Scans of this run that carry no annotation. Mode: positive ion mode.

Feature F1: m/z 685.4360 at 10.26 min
strong (>30%): 685.436
weak (<5%): 685.155

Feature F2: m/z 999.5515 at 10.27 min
strong (>30%): 337.105
medium (5-30%): 338.108 685.436 686.442
weak (<5%): 339.108 999.545

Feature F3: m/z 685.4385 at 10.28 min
strong (>30%): 685.439

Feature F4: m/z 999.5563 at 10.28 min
strong (>30%): 337.106
medium (5-30%): 338.108 685.439 686.441
weak (<5%): 339.111 687.452

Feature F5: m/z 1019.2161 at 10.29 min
strong (>30%): 1017.689 1019.212
medium (5-30%): 226.952 1016.228
weak (<5%): 325.213 327.226 355.284 607.470 608.467 995.180 995.696 1015.220 1015.682 1015.773

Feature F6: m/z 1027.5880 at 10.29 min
strong (>30%): 365.138
medium (5-30%): 226.952 366.141 685.439 1025.661
weak (<5%): 365.082 367.147 686.436 1027.603

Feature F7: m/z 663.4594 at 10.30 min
strong (>30%): 158.963 226.951 439.202 495.269 607.396 661.542 663.457
medium (5-30%): 362.924 383.140 551.330 552.327 608.391 661.451 661.953

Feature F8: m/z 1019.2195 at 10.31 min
strong (>30%): 1017.686 1019.208
weak (<5%): 216.922 226.951 325.211 355.283 362.924 607.464 994.680 995.700 1015.707 1016.220 1016.732 1017.212

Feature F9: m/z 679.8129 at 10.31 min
strong (>30%): 337.108 365.136 495.273 663.450 677.123 677.413
medium (5-30%): 157.105 226.953 327.081 328.234 366.141 551.326 607.383 664.458

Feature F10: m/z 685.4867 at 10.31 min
strong (>30%): 117.092 186.119 226.955 247.828 267.171 331.199 409.268 467.312 563.377 621.411 679.460 682.449

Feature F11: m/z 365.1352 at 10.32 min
strong (>30%): 365.136
medium (5-30%): 90.978 158.965 226.952
weak (<5%): 117.028 163.067 176.972 184.074 184.892 230.988 260.182 302.228 325.906 363.198

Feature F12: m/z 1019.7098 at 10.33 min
strong (>30%): 1017.681 1018.183 1019.710
medium (5-30%): 226.950 1016.218
weak (<5%): 158.961 200.951 355.280 356.942 746.881 995.166 1015.696 1016.791 1017.760

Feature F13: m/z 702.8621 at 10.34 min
strong (>30%): 158.965 226.951 430.913
medium (5-30%): 90.976 230.981 362.923 365.149 422.304 431.913 498.907 566.890 698.955 699.461 700.457

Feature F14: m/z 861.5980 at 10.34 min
strong (>30%): 226.950 857.671 861.595
medium (5-30%): 158.964 216.920 797.881 803.898 841.595 857.570 858.663 859.112 859.277 859.596 859.684

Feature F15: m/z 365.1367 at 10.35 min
strong (>30%): 365.137
medium (5-30%): 90.977 158.965 226.949
weak (<5%): 158.942 159.962 161.023 219.912 227.959 228.959 243.095 293.796 305.218 363.238

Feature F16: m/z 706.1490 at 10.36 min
strong (>30%): 226.952 430.913 686.810 706.147
medium (5-30%): 90.978 158.965 227.958 362.930 365.135 498.910 687.144 687.474 687.797 704.480

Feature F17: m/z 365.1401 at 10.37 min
strong (>30%): 365.137
medium (5-30%): 90.977 158.965 226.951
weak (<5%): 91.980 129.982 158.923 227.970 228.960 230.986 333.751 360.225 363.156 363.251

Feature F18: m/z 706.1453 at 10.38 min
strong (>30%): 226.952 686.797 706.145
medium (5-30%): 158.966 227.955 362.923 365.134 366.135 430.911 498.898 687.134 687.425 687.476 704.480

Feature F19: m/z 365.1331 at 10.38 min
strong (>30%): 365.135
medium (5-30%): 90.977 158.964 226.951
weak (<5%): 142.937 159.965 198.036 227.954 243.100 244.099 298.976 299.170 338.033 363.242

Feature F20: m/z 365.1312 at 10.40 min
strong (>30%): 365.135
medium (5-30%): 90.977 158.964 226.951
weak (<5%): 91.981 159.971 160.970 181.087 227.951 231.099 298.968 363.133 363.185 363.238

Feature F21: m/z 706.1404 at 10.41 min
strong (>30%): 226.951 706.144
medium (5-30%): 90.977 158.962 362.921 365.133 430.914 431.916 686.801 687.140
weak (<5%): 498.902 566.890 686.106 704.488

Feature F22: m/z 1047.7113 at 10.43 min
strong (>30%): 1047.712
medium (5-30%): 226.949 1023.694 1044.237 1044.732
weak (<5%): 200.951 294.938 379.912 498.900 792.050 1018.717 1024.218 1024.696 1045.226

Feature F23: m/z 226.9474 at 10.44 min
strong (>30%): 90.977 158.965
weak (<5%): 91.981 144.102

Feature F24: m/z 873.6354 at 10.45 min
strong (>30%): 559.518 560.524
medium (5-30%): 226.950 337.102 430.916 561.524
weak (<5%): 227.955 362.928 498.899 566.884 843.571 871.598 871.653

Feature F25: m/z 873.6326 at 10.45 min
strong (>30%): 559.514 560.520
medium (5-30%): 226.950 561.523
weak (<5%): 158.964 337.103 362.930 430.915 559.400 566.890 702.857 870.595

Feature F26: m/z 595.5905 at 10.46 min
strong (>30%): 90.976 158.967 226.952 362.934
medium (5-30%): 177.048 227.950 252.875 311.296 316.207 400.291 430.934 593.382 594.071 595.592

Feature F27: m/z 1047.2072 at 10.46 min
strong (>30%): 1047.207
medium (5-30%): 158.964 226.952 1044.234 1045.234
weak (<5%): 90.973 362.932 430.904 430.931 498.899 906.819 1024.705 1025.210 1044.705

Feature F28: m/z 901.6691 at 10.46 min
strong (>30%): 226.950 559.517 560.524
medium (5-30%): 158.964 362.924 365.136 430.916 561.517 878.603 899.619 899.954
weak (<5%): 352.902 770.848 899.546

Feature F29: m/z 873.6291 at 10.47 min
strong (>30%): 559.515 560.521
medium (5-30%): 226.951 561.518
weak (<5%): 158.963 337.100 338.114 362.920 430.904 498.894 559.395 566.890 849.565 869.592

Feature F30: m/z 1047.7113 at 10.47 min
strong (>30%): 1047.712
medium (5-30%): 87.043 158.963 226.953 431.928 1024.211
weak (<5%): 430.905 967.694 995.679 1001.732 1018.686 1023.691 1044.734 1045.232

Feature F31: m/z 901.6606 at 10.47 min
strong (>30%): 559.515 560.520
medium (5-30%): 158.963 226.950 362.925 365.131 430.908 899.615 899.953
weak (<5%): 498.895 559.421 587.538 702.876 879.934

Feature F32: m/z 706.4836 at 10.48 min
strong (>30%): 706.483
medium (5-30%): 226.952
weak (<5%): 87.043 158.962 325.220 362.927 365.139 430.915 498.910 686.120 690.465 704.478 704.817 704.970

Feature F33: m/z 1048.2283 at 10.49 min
strong (>30%): 1046.705 1048.218
medium (5-30%): 158.967 226.951 362.923 1023.688 1024.211 1024.702 1044.217 1044.732 1045.245
weak (<5%): 298.977 706.164 1017.672

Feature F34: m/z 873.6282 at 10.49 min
strong (>30%): 559.515 560.520
medium (5-30%): 212.165 226.952 337.101 561.521 566.892 821.557
weak (<5%): 90.977 158.962 362.944 430.908 559.447 850.097

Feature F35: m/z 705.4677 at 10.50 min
strong (>30%): 226.951 430.914 705.469
medium (5-30%): 158.966 362.927 365.136 498.903
weak (<5%): 87.044 271.155 294.951 389.254 566.884 641.511 690.122

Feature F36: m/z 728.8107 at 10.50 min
strong (>30%): 685.437 686.441 706.148 706.482
medium (5-30%): 226.950 687.433 705.472 705.807 706.822 707.153 707.488 709.735 725.146 725.494

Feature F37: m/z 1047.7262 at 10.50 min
strong (>30%): 1047.718
medium (5-30%): 226.951 1023.695 1044.743
weak (<5%): 81.030 135.007 140.981 362.921 430.911 737.502 989.675 1024.205 1045.225 1046.223

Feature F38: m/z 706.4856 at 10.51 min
strong (>30%): 706.485
medium (5-30%): 226.951
weak (<5%): 87.043 90.977 158.964 200.953 294.935 362.925 365.135 430.915 498.894 704.145 704.490 704.982

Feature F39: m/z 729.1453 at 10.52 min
strong (>30%): 685.440 686.438 706.152 706.487 727.475
medium (5-30%): 226.954 687.436 705.467 705.808 706.815 707.149 707.487 725.158 725.584

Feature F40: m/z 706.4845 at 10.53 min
strong (>30%): 706.484
medium (5-30%): 226.951 430.911
weak (<5%): 90.973 158.963 200.952 362.931 365.133 467.314 641.512 642.514 704.485 704.831 704.969

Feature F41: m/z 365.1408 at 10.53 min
strong (>30%): 90.977 158.964 226.949
medium (5-30%): 228.952 363.244
weak (<5%): 108.986 162.994 197.983 230.981 243.100 267.148 291.201 319.064 363.154

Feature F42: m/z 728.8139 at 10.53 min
strong (>30%): 685.438 686.438 706.152 706.483 706.824
medium (5-30%): 687.450 705.465 705.810 707.158 707.507 725.150 725.496 725.585 726.607

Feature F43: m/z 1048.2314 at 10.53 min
strong (>30%): 1046.704 1048.227
medium (5-30%): 226.952 430.911 1024.204 1024.706
weak (<5%): 158.962 227.955 243.942 362.925 1023.708 1025.232 1045.724 1045.798

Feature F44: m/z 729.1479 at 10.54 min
strong (>30%): 685.436 686.435 706.147 706.481 706.817 727.475
medium (5-30%): 226.949 705.466 705.798 707.153 725.149 725.593 725.833 726.592

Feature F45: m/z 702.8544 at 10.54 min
strong (>30%): 158.964 226.951 430.911
medium (5-30%): 227.956 247.827 294.938 362.928 365.136 389.257 438.283 498.904 698.955 699.462 699.985

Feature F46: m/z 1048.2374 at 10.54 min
strong (>30%): 1046.706 1048.232
medium (5-30%): 226.951 1045.245
weak (<5%): 336.928 337.112 362.920 363.944 430.904 1017.680 1018.179 1023.694 1024.181 1046.548

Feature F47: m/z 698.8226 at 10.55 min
strong (>30%): 226.951 362.924 430.919
medium (5-30%): 158.963 175.132 247.827 267.175 311.291 438.285 498.892 695.222 695.458 695.726 696.467

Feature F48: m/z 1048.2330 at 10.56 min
strong (>30%): 1046.704 1048.227
medium (5-30%): 430.915 1046.234
weak (<5%): 216.925 226.951 265.964 362.923 634.874 1018.687 1044.231 1045.252 1045.708 1045.755

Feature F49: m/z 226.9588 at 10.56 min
strong (>30%): 90.976 158.964
weak (<5%): 108.987 118.949 184.209

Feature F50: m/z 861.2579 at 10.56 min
strong (>30%): 861.268
medium (5-30%): 158.963 226.950 857.668 858.682 859.279
weak (<5%): 362.927 737.500 793.489 803.236 803.545 857.557 859.613 859.677

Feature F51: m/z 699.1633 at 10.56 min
strong (>30%): 226.951 362.929 430.913
medium (5-30%): 135.004 158.965 186.124 438.291 467.309 498.903 566.890 680.485 695.479 695.976 696.799

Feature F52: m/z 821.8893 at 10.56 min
strong (>30%): 158.964 226.951 821.887
medium (5-30%): 243.948 763.512 786.511 802.888 803.236 803.561 803.897 819.598 819.887 820.228 820.300

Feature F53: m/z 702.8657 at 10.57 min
strong (>30%): 226.952 430.912 498.900
medium (5-30%): 158.965 294.939 305.872 362.925 365.135 409.267 431.917 566.885 698.955 699.472 699.981

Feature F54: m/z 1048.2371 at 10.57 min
strong (>30%): 1048.228
medium (5-30%): 226.949 1046.705
weak (<5%): 158.967 373.245 430.914 505.335 679.453 795.541 1001.191 1023.694 1024.201 1045.277 1046.249

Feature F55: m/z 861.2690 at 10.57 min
strong (>30%): 861.265
medium (5-30%): 226.950 362.933 857.674 858.688
weak (<5%): 338.012 417.941 420.887 430.915 559.513 802.893 858.573 859.601 859.654

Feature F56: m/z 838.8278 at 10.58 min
strong (>30%): 226.951 566.885
medium (5-30%): 158.966 161.019 218.917 227.951 229.144 362.926 430.912 634.879 770.856 835.726 836.074 837.038

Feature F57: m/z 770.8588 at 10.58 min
strong (>30%): 226.952
medium (5-30%): 158.965 294.938 362.924 430.919 431.924 498.903 499.888 566.894 634.880 706.478 706.829 767.511 767.785

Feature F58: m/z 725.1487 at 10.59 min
strong (>30%): 685.438 686.439 706.153 706.488 706.820 725.150
medium (5-30%): 226.954 687.439 705.470 705.805 707.164 721.509 722.502 723.167

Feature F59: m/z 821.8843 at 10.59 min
strong (>30%): 226.949 821.891
medium (5-30%): 90.977 154.964 200.951 362.932 371.243 379.911 430.917 547.943 802.877 803.213 803.563 819.585

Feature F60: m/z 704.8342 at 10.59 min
strong (>30%): 226.951 430.915
medium (5-30%): 90.978 158.964 362.926 365.141 447.296 498.906 566.887 567.884 679.462 680.482 699.250 704.826

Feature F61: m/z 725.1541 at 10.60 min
strong (>30%): 685.435 686.440 706.153 706.486 725.154
medium (5-30%): 226.951 315.195 687.444 706.822 707.156 707.486 721.530 722.516 723.499

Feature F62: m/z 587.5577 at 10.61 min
strong (>30%): 587.550
medium (5-30%): 158.963 163.002 226.952 242.277 249.162 302.987 313.001 317.925 534.567 585.459 585.533
weak (<5%): 132.982 563.508

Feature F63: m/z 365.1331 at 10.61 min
strong (>30%): 365.135
medium (5-30%): 90.977 158.964 226.951
weak (<5%): 159.967 162.053 227.954 228.963 229.014 243.102 277.132 314.211 363.137 363.250

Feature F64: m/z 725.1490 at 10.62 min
strong (>30%): 685.433 686.439 706.146 706.490 725.151
medium (5-30%): 226.952 686.381 687.430 706.814 709.422 721.477 722.456 722.515 723.492

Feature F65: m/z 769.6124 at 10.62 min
strong (>30%): 226.950 498.902 769.614
medium (5-30%): 158.965 228.952 294.936 362.930 430.914 566.892 634.882 702.868 766.531 767.747 767.890

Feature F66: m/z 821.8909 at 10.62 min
strong (>30%): 226.949 821.884
medium (5-30%): 90.979 325.211 326.212 683.495 685.430 685.532 802.885 803.257 803.553 819.466 819.531 819.884

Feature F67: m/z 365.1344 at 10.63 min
strong (>30%): 365.135
medium (5-30%): 90.977 158.964 226.951
weak (<5%): 132.986 146.078 162.998 228.959 243.101 298.977 363.146 363.256

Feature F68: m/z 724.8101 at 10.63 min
strong (>30%): 685.436 686.439 724.820
medium (5-30%): 81.032 200.956 226.951 687.449 706.144 706.484 706.820 707.150 721.508 722.508 722.702

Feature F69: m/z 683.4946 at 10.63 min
strong (>30%): 325.210 366.136 680.462 680.717 680.970 681.563 683.493
medium (5-30%): 226.952 365.125 403.258 404.259 681.220 681.463 681.714

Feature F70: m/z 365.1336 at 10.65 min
strong (>30%): 365.137
medium (5-30%): 90.977 158.964 226.952
weak (<5%): 90.951 149.028 160.957 227.955 228.958 298.981 299.024 319.273 363.163 363.250

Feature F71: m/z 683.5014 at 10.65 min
strong (>30%): 325.215 365.139 366.138 680.471 680.718 681.567 683.501
medium (5-30%): 226.952 337.103 338.109 403.257 680.973 681.235 681.473

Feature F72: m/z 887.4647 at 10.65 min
strong (>30%): 226.952 325.212 326.216 403.257 683.496 819.465 860.934 861.272 861.602 883.696 887.467
medium (5-30%): 158.963 404.252 820.468

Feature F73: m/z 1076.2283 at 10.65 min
strong (>30%): 226.952 1076.230
medium (5-30%): 298.974 362.933 430.914 702.857 1047.717 1048.200 1053.225 1074.422
weak (<5%): 800.339 878.572 1053.721 1073.243

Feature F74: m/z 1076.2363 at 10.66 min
strong (>30%): 1076.227
medium (5-30%): 226.950 362.926 430.921 770.843 1047.713 1053.220 1073.735
weak (<5%): 294.943 702.857 906.833 1047.313 1048.238 1048.719

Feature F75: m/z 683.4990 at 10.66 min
strong (>30%): 681.567
medium (5-30%): 158.963 226.952 325.213 337.107 338.099 365.130 366.139 403.251 404.265 680.472 680.723 680.964 681.229

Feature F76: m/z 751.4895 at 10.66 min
strong (>30%): 226.951 325.210 683.490 706.490 725.157 725.493 725.820 749.489 751.486
medium (5-30%): 684.497 706.818 709.374 726.154 747.488

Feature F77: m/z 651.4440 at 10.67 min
strong (>30%): 337.105 651.447
medium (5-30%): 226.952 243.937 338.106 515.899 647.762 648.105 648.444 648.783 649.423
weak (<5%): 339.113 447.910 648.255

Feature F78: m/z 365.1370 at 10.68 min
strong (>30%): 365.135
medium (5-30%): 90.977 158.964 226.951
weak (<5%): 91.984 159.967 160.978 162.998 228.954 229.012 243.098 279.121 318.845 339.810

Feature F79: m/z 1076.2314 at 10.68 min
strong (>30%): 226.952 1076.226
medium (5-30%): 362.926 430.912 1053.736
weak (<5%): 158.967 498.884 589.843 702.865 770.861 822.217 1042.493 1052.732 1053.232

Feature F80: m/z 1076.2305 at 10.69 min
strong (>30%): 1076.228
medium (5-30%): 158.964 226.954 430.918 770.855 1053.224 1073.765
weak (<5%): 634.863 702.855 1024.186 1047.205 1048.740 1073.295 1074.279

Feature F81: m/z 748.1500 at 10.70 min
strong (>30%): 226.951 724.808 725.148 725.487 725.837 744.831
medium (5-30%): 158.968 177.015 362.925 706.499 725.092 744.485 745.167 745.499

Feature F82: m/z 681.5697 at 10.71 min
strong (>30%): 337.105 365.135 366.140 681.562
medium (5-30%): 226.950 254.149 270.970 338.118 495.256 663.473 664.470 678.412 678.452 679.453

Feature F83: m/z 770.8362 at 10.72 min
strong (>30%): 226.951
medium (5-30%): 158.961 362.925 430.914 498.904 499.898 566.877 634.876 725.153 768.513
weak (<5%): 500.901 567.888 620.620 702.861

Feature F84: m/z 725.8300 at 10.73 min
strong (>30%): 725.831
medium (5-30%): 226.950 685.434 686.446 706.149 706.479 706.820 723.852
weak (<5%): 687.433 705.464 707.159 723.517 723.990 724.251

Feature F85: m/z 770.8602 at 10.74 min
strong (>30%): 226.952 362.929
medium (5-30%): 90.978 158.964 298.962 430.916 498.899 566.891 634.876 706.629 769.039
weak (<5%): 768.042 768.534 769.178

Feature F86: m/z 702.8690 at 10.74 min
strong (>30%): 226.952 430.914
medium (5-30%): 158.964 227.955 362.922 365.136 430.868 431.916 498.894 566.891 699.463 699.955 700.488 700.696

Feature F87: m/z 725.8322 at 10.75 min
strong (>30%): 685.437 725.830
medium (5-30%): 686.437 706.148 706.497
weak (<5%): 226.948 430.913 706.818 710.487 723.158 723.496 723.852 724.014 724.241

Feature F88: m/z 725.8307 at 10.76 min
strong (>30%): 725.829
medium (5-30%): 226.950 685.435 686.442 706.153 706.489 723.994
weak (<5%): 709.992 722.492 723.160 723.505 723.826 724.159 724.250

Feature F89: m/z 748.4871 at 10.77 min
strong (>30%): 226.945 709.379 724.816 725.143 725.491 725.829 726.162
medium (5-30%): 200.949 362.931 430.914 725.085 745.173 745.561 748.497

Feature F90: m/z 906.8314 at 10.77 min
strong (>30%): 158.962 226.952 362.927 498.896 634.880
medium (5-30%): 430.910 566.886 589.557 702.856 770.844 874.588 902.598 903.083 903.125

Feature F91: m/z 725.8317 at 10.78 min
strong (>30%): 725.833
medium (5-30%): 685.435 686.439
weak (<5%): 226.953 273.190 705.459 706.147 706.495 707.156 723.164 723.491 723.992 724.170 724.236

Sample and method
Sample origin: Homo sapiens
MS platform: maXis
Material: feces
Study: Danone fermentation study
